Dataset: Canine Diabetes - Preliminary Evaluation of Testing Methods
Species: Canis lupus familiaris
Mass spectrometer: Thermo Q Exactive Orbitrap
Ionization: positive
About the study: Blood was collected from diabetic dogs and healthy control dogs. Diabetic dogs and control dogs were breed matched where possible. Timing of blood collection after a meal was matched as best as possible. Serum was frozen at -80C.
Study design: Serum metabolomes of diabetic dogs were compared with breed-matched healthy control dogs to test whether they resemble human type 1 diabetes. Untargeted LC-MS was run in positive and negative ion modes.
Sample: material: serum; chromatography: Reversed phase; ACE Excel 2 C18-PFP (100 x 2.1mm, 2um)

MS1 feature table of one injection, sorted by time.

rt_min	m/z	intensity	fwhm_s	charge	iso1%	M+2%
16.83	111.0519	2.5e5	3	-	-	-
16.83	74.0600	5.0e5	9	-	-	-
16.83	81.5203	2.4e5	2	-	-	-
16.84	92.5031	2.9e5	12	-	-	-
16.84	778.5286	1.9e5	29	1	51	-
16.84	89.5065	6.2e5	4	-	-	-
16.84	109.0224	4.3e5	46	-	-	-
16.84	91.0083	3.7e5	4	-	-	-
16.84	215.9827	1.8e5	23	-	-	-
16.84	103.9550	2.3e5	29	-	-	-
16.84	227.0153	1.9e5	20	-	-	-
16.85	757.5558	1.1e6	23	-	-	-
16.85	795.6116	2.0e5	30	-	-	-
16.86	133.0326	1.2e6	33	-	-	-
16.87	84.0574	1.7e5	2	-	-	-
16.88	247.1657	1.5e6	114	-	-	-
16.88	182.0220	1.8e5	24	-	-	-
16.88	81.5203	2.8e5	4	-	-	-
16.88	145.9851	2.7e5	30	-	-	-
16.88	790.5300	1.8e5	12	-	-	-
16.89	822.5984	5.5e5	14	1	56	-
16.89	89.0080	3.0e5	7	-	-	-
16.89	74.0964	1.8e5	18	-	-	-
16.89	89.5065	5.3e5	2	-	-	-
16.90	185.9890	3.0e5	119	-	-	-
16.90	111.0513	2.6e5	3	-	-	-
16.90	792.5960	2.1e5	10	-	-	-
16.90	367.3347	2.0e5	11	-	-	-
16.91	91.0083	3.4e5	2	-	-	-
16.91	102.0657	1.9e5	14	-	-	-
16.92	110.9894	2.5e5	3	-	-	-
16.92	122.0963	2.0e5	28	-	-	-
16.93	70.9909	1.8e5	4	-	-	-
16.94	228.0067	7.9e5	31	-	-	-
16.94	181.0139	3.0e5	46	-	-	-
16.94	270.3147	1.9e5	6	-	-	-
16.94	81.0447	3.5e5	8	-	-	-
16.95	102.0742	4.1e5	24	-	-	-
16.95	113.5182	3.1e5	4	-	-	-
16.95	91.0083	3.1e5	3	-	-	-
